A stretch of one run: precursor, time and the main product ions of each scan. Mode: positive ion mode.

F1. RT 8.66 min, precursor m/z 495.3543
90.977 (8), 123.083 (5), 158.969 (5), 184.076 (8), 226.950 (5), 261.116 (4), 307.118 (7), 363.180 (7), 441.229 (5), 455.317 (4), 474.433 (5), 477.346 (12), 478.345 (5), 492.343 (5), 492.447 (11), 493.339 (16), 495.355 (100)

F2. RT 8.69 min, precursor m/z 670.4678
117.093 (2), 175.134 (2), 186.131 (1), 233.181 (1), 313.206 (1), 331.215 (1), 371.248 (1), 389.258 (2), 447.303 (1), 505.339 (1), 563.390 (1), 621.425 (1), 667.431 (2), 667.476 (2), 667.521 (3), 667.893 (1), 667.950 (1), 668.408 (1), 668.463 (1), 668.516 (2), 670.467 (100)

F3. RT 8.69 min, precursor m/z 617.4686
289.949 (3), 291.942 (4), 317.177 (25), 318.180 (7), 319.184 (4), 331.958 (10), 333.950 (4), 351.963 (5), 352.946 (3), 393.976 (14), 413.982 (12), 415.980 (10), 455.994 (16), 457.984 (2), 476.001 (19), 477.995 (26), 540.014 (76), 541.012 (3), 558.026 (27), 614.449 (5), 615.432 (20), 617.469 (100)

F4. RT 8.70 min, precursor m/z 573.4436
144.077 (1), 257.028 (1), 337.110 (1), 338.105 (1), 505.341 (1), 539.357 (1), 570.450 (2), 571.430 (4), 573.443 (100)

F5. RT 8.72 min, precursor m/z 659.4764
81.032 (8), 99.083 (9), 115.076 (8), 117.092 (39), 133.087 (6), 157.106 (7), 175.136 (31), 186.129 (6), 233.179 (24), 305.163 (22), 313.205 (13), 320.867 (7), 331.222 (9), 359.224 (8), 371.246 (9), 389.257 (41), 390.264 (10), 447.297 (41), 448.303 (11), 505.348 (18), 506.348 (8), 519.273 (10), 563.380 (24), 564.387 (8), 603.410 (7), 621.429 (18), 626.424 (7), 656.432 (14), 656.488 (11), 656.534 (8), 656.982 (6), 657.497 (100)

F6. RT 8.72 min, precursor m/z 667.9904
99.082 (16), 117.093 (82), 157.109 (21), 175.135 (75), 186.128 (24), 233.178 (32), 312.294 (15), 313.202 (32), 331.218 (22), 371.247 (20), 389.256 (65), 390.264 (18), 447.298 (49), 448.305 (20), 505.346 (42), 506.340 (26), 524.510 (100), 525.516 (45), 563.388 (30), 621.432 (22), 622.039 (14), 664.480 (29), 665.447 (63), 666.480 (34)

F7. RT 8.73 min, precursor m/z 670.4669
117.093 (2), 175.136 (1), 186.128 (1), 233.179 (1), 313.204 (1), 331.212 (1), 371.248 (1), 389.255 (1), 407.213 (2), 447.298 (2), 505.344 (2), 563.386 (1), 621.428 (1), 667.465 (1), 667.513 (1), 668.519 (1), 670.468 (100)

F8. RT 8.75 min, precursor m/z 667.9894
117.093 (37), 157.108 (21), 175.137 (51), 186.129 (17), 215.147 (11), 233.180 (23), 255.160 (10), 312.296 (13), 313.204 (13), 331.217 (19), 371.248 (10), 389.257 (35), 390.256 (14), 407.210 (16), 445.286 (11), 447.301 (35), 448.304 (13), 505.347 (40), 506.342 (12), 524.514 (100), 525.516 (56), 563.385 (13), 621.425 (23), 664.429 (11), 664.476 (23), 665.481 (35), 666.230 (10), 666.488 (20)

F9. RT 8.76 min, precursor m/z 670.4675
117.093 (2), 157.107 (1), 175.137 (1), 186.127 (1), 233.177 (1), 331.216 (1), 371.247 (1), 389.259 (2), 407.210 (2), 447.302 (1), 505.339 (2), 563.390 (1), 621.431 (1), 667.473 (1), 668.518 (1), 670.468 (100)

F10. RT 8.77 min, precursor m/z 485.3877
124.116 (2), 149.100 (2), 206.159 (5), 207.143 (7), 437.345 (2), 445.309 (2), 483.360 (5), 485.389 (100)

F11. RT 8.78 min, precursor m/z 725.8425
186.131 (3), 313.203 (4), 342.222 (4), 371.237 (3), 380.261 (3), 380.755 (2), 389.257 (3), 390.268 (3), 409.271 (4), 409.777 (3), 438.295 (10), 438.807 (2), 447.302 (5), 467.317 (8), 467.823 (4), 496.337 (7), 505.334 (5), 525.360 (4), 525.868 (2), 554.371 (3), 554.406 (2), 563.388 (5), 585.420 (5), 621.331 (2), 621.432 (5), 679.469 (4), 722.401 (4), 722.500 (3), 722.991 (3), 723.411 (7), 723.502 (12), 723.582 (3), 725.846 (100)

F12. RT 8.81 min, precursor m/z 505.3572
223.136 (2), 249.115 (2), 270.316 (1), 460.340 (2), 461.339 (6), 462.331 (1), 463.330 (1), 486.400 (1), 502.360 (3), 502.860 (1), 503.358 (5), 505.358 (100)

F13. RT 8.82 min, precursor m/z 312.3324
88.077 (13), 105.035 (5), 149.063 (10), 150.065 (2), 310.319 (2), 312.331 (100)

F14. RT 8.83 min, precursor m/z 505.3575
93.072 (1), 131.089 (1), 184.892 (2), 223.133 (2), 249.116 (2), 252.880 (2), 437.346 (1), 460.333 (1), 461.344 (7), 462.341 (2), 463.358 (1), 502.356 (3), 502.416 (1), 503.319 (2), 503.350 (3), 505.357 (100)

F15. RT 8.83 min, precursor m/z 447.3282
158.965 (4), 333.114 (4), 389.180 (5), 444.345 (12), 444.387 (6), 445.239 (6), 445.339 (8), 447.329 (100)

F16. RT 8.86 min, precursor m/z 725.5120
117.094 (4), 133.086 (3), 155.111 (3), 186.127 (3), 313.200 (3), 351.228 (4), 380.257 (5), 389.258 (5), 409.274 (4), 409.775 (3), 438.295 (8), 447.302 (5), 467.322 (5), 467.817 (3), 496.334 (4), 496.847 (2), 505.344 (2), 506.342 (2), 525.363 (5), 525.860 (2), 563.392 (4), 583.903 (2), 585.422 (6), 586.426 (3), 621.338 (5), 621.430 (3), 679.468 (4), 721.999 (2), 722.402 (3), 722.492 (6), 722.985 (3), 723.403 (3), 723.517 (9), 725.508 (100)

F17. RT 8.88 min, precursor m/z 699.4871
117.093 (2), 133.090 (1), 175.138 (2), 186.126 (1), 226.957 (3), 233.177 (1), 291.209 (1), 306.285 (1), 311.298 (4), 313.204 (1), 321.241 (1), 349.189 (3), 361.245 (1), 379.360 (1), 387.253 (2), 389.256 (1), 401.236 (2), 405.227 (1), 438.296 (1), 447.292 (2), 463.344 (1), 487.330 (1), 505.345 (1), 561.381 (1), 563.386 (1), 621.436 (1), 696.473 (2), 696.536 (1), 696.978 (1), 697.483 (4), 697.978 (1), 699.488 (100)

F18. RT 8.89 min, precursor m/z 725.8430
99.081 (3), 117.094 (6), 157.105 (2), 175.138 (2), 215.152 (3), 273.193 (2), 351.232 (2), 380.253 (4), 380.763 (2), 387.253 (14), 388.255 (3), 389.256 (7), 409.277 (6), 438.294 (6), 438.795 (2), 447.301 (3), 467.315 (5), 467.818 (4), 496.338 (3), 496.840 (3), 505.345 (4), 525.356 (4), 554.379 (3), 563.384 (4), 585.421 (2), 593.339 (3), 621.341 (3), 621.429 (3), 679.472 (4), 722.490 (3), 723.398 (3), 723.503 (8), 725.844 (100)

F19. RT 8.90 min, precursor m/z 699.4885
99.082 (1), 117.093 (2), 133.090 (1), 157.106 (1), 157.126 (1), 175.137 (2), 186.129 (1), 233.177 (1), 311.298 (2), 313.204 (1), 349.191 (1), 387.257 (1), 389.257 (2), 390.261 (1), 401.235 (1), 447.301 (2), 505.342 (1), 563.378 (1), 621.423 (1), 622.429 (1), 679.468 (1), 696.461 (1), 696.957 (1), 697.469 (1), 697.984 (1), 699.489 (100)

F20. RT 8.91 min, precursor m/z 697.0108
81.033 (21), 117.093 (97), 157.106 (45), 157.122 (30), 175.136 (100), 186.126 (51), 233.177 (51), 311.300 (24), 313.208 (21), 331.212 (36), 387.252 (24), 389.258 (69), 390.260 (21), 401.239 (31), 429.288 (21), 447.296 (67), 505.344 (55), 506.344 (29), 563.387 (45), 564.391 (21), 621.426 (40), 679.473 (42), 680.470 (27), 693.462 (49), 693.538 (23), 694.477 (31), 695.471 (45)

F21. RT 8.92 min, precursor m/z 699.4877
99.082 (1), 117.093 (2), 157.109 (1), 175.137 (1), 186.125 (1), 233.180 (1), 313.200 (1), 331.216 (1), 349.187 (1), 389.258 (1), 401.235 (1), 447.301 (2), 505.342 (2), 563.388 (1), 621.426 (1), 679.471 (1), 680.474 (1), 696.471 (1), 697.472 (2), 697.973 (1), 699.488 (100)

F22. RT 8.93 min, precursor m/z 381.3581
81.073 (34), 95.085 (32), 105.072 (19), 107.089 (35), 109.104 (47), 117.074 (50), 121.101 (22), 123.120 (22), 131.088 (22), 133.103 (60), 135.114 (21), 145.104 (81), 146.105 (30), 147.119 (56), 150.129 (95), 151.150 (22), 157.108 (21), 159.120 (100), 160.121 (24), 161.134 (36), 175.151 (23), 185.134 (20), 187.144 (21), 199.151 (30), 213.168 (22), 381.358 (58)

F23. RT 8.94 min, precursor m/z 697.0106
81.033 (20), 99.083 (19), 117.093 (93), 157.106 (46), 175.136 (100), 186.129 (37), 215.152 (19), 233.180 (60), 234.181 (19), 313.204 (31), 331.216 (29), 371.246 (31), 387.249 (18), 389.258 (77), 401.232 (25), 447.302 (82), 448.295 (22), 503.322 (17), 505.341 (86), 563.387 (73), 564.381 (23), 621.429 (52), 637.382 (21), 638.378 (17), 679.480 (34), 693.467 (64), 694.476 (45), 695.471 (69)

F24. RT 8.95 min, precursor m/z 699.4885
117.093 (2), 157.105 (1), 175.135 (1), 186.129 (1), 233.178 (1), 313.203 (1), 331.214 (1), 371.250 (1), 389.259 (1), 401.239 (1), 447.300 (2), 448.300 (1), 505.340 (1), 506.343 (1), 563.385 (1), 621.430 (1), 679.472 (1), 696.476 (1), 697.477 (1), 699.488 (100)

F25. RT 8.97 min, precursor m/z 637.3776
104.995 (3), 158.965 (6), 184.079 (2), 205.011 (2), 221.007 (5), 226.956 (7), 232.137 (2), 283.270 (6), 309.281 (3), 321.251 (2), 461.343 (3), 634.166 (6), 634.447 (15), 634.941 (2), 635.157 (5), 635.455 (37), 637.378 (100)

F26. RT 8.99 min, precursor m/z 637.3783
132.987 (3), 158.968 (10), 159.005 (4), 226.957 (15), 265.165 (3), 283.269 (12), 309.287 (6), 337.111 (6), 351.222 (3), 461.351 (3), 617.440 (4), 633.451 (4), 634.445 (18), 634.942 (8), 635.149 (4), 635.351 (4), 635.460 (51), 637.378 (100)

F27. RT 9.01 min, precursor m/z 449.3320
447.330 (100), 449.333 (23)

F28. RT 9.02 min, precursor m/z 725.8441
117.093 (2), 157.105 (2), 175.136 (3), 186.128 (2), 298.315 (2), 313.204 (2), 351.227 (2), 371.248 (2), 380.252 (3), 389.257 (4), 409.274 (4), 409.778 (2), 438.295 (6), 438.800 (2), 447.298 (4), 467.314 (4), 467.815 (2), 496.339 (4), 496.840 (3), 505.343 (3), 525.362 (3), 525.865 (2), 554.377 (2), 563.390 (3), 583.393 (2), 583.898 (2), 621.327 (2), 621.429 (3), 679.479 (4), 680.475 (2), 723.505 (3), 725.843 (100)

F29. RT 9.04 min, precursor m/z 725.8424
117.094 (3), 157.122 (2), 175.136 (2), 186.128 (2), 233.178 (1), 313.203 (2), 371.244 (2), 380.250 (2), 389.258 (3), 409.274 (4), 409.776 (2), 429.285 (1), 438.296 (6), 438.800 (3), 447.302 (5), 448.301 (2), 467.317 (4), 467.817 (3), 496.336 (5), 496.841 (2), 505.341 (4), 525.365 (3), 525.864 (2), 554.382 (2), 563.379 (2), 621.334 (2), 621.426 (3), 679.466 (3), 723.399 (5), 723.518 (3), 725.844 (100)

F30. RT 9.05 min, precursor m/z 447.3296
159.123 (5), 179.071 (7), 389.181 (5), 444.344 (14), 445.235 (11), 445.339 (6), 447.330 (100)

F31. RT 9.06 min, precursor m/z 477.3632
251.050 (4), 307.115 (3), 363.180 (4), 475.323 (3), 475.417 (4), 477.361 (100)

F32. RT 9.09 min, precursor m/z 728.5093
724.979 (7), 725.508 (77), 725.842 (84), 725.990 (3), 726.179 (64), 726.511 (32), 726.846 (12), 728.509 (100)

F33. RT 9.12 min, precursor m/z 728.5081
117.094 (2), 389.257 (2), 447.299 (2), 563.388 (2), 724.981 (4), 725.509 (41), 725.754 (2), 725.844 (46), 726.177 (33), 726.514 (18), 726.847 (6), 728.510 (100)

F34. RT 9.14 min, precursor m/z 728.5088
117.093 (1), 175.135 (1), 389.257 (2), 447.298 (2), 505.341 (1), 563.384 (1), 621.424 (1), 724.982 (2), 725.508 (29), 725.844 (32), 726.178 (23), 726.512 (12), 726.847 (5), 728.509 (100)

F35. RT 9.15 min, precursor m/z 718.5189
99.082 (15), 115.078 (22), 117.093 (82), 157.105 (28), 157.125 (22), 175.136 (54), 186.128 (22), 215.150 (22), 233.178 (29), 313.203 (23), 331.213 (36), 351.231 (17), 371.246 (23), 380.252 (31), 389.257 (88), 390.262 (16), 409.274 (37), 438.293 (42), 447.301 (100), 448.302 (23), 467.318 (54), 467.819 (22), 496.336 (32), 505.342 (71), 506.341 (15), 525.362 (25), 554.381 (27), 563.384 (59), 564.389 (17), 583.398 (14), 621.428 (60), 679.472 (56), 680.472 (14), 715.490 (20), 715.538 (21), 716.528 (16)

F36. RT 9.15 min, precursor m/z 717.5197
117.094 (88), 157.105 (36), 175.136 (70), 186.128 (46), 233.180 (25), 255.161 (20), 313.205 (45), 331.215 (42), 351.234 (19), 371.248 (30), 380.253 (37), 389.258 (92), 390.262 (22), 409.272 (40), 409.775 (24), 438.295 (71), 438.797 (24), 447.300 (100), 448.306 (36), 467.317 (58), 467.819 (37), 496.340 (45), 496.839 (30), 505.343 (97), 506.345 (26), 525.357 (31), 525.860 (19), 563.385 (70), 564.396 (25), 583.403 (29), 621.426 (67), 679.470 (52), 680.453 (29), 714.539 (20), 715.536 (39), 717.516 (41)

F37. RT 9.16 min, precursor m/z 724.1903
115.077 (19), 117.093 (72), 157.107 (40), 175.137 (73), 186.127 (34), 215.149 (23), 233.178 (34), 313.205 (36), 331.216 (30), 351.232 (19), 371.246 (26), 389.255 (76), 409.275 (31), 438.296 (22), 438.794 (20), 447.299 (100), 448.302 (28), 467.314 (40), 467.823 (19), 496.337 (34), 505.342 (64), 525.360 (26), 554.381 (25), 563.385 (55), 564.382 (21), 621.428 (74), 622.436 (26), 679.465 (58), 680.473 (26), 721.498 (37)

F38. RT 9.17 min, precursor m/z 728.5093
117.093 (1), 389.256 (2), 447.301 (2), 505.342 (2), 563.385 (1), 621.428 (1), 725.509 (26), 725.843 (32), 726.178 (22), 726.513 (10), 726.847 (5), 728.510 (100)

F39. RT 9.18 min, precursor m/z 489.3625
158.969 (7), 233.118 (66), 234.121 (17), 235.135 (8), 251.130 (4), 361.198 (10), 411.369 (4), 417.260 (5), 487.295 (5), 487.369 (100), 489.362 (30)

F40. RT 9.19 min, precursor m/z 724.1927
115.077 (17), 117.093 (66), 157.107 (33), 175.136 (48), 186.128 (32), 233.179 (36), 313.203 (21), 331.216 (31), 371.245 (28), 380.253 (20), 389.256 (85), 409.275 (45), 438.296 (36), 438.797 (28), 447.299 (100), 467.317 (33), 467.818 (20), 496.340 (39), 505.342 (75), 506.346 (22), 525.359 (24), 554.380 (21), 563.385 (72), 564.386 (20), 621.428 (72), 622.427 (19), 679.470 (60), 680.469 (19), 721.486 (26)

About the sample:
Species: Homo sapiens
Mass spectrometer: impact
Material: feces
Extract: methanol-water (1:1)
Clinical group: healthy
Method: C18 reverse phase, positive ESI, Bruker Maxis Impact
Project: SEED Grants - - Fecal
Tags: GNPS, SEED Grants, Metabolomics, Fecal
MassIVE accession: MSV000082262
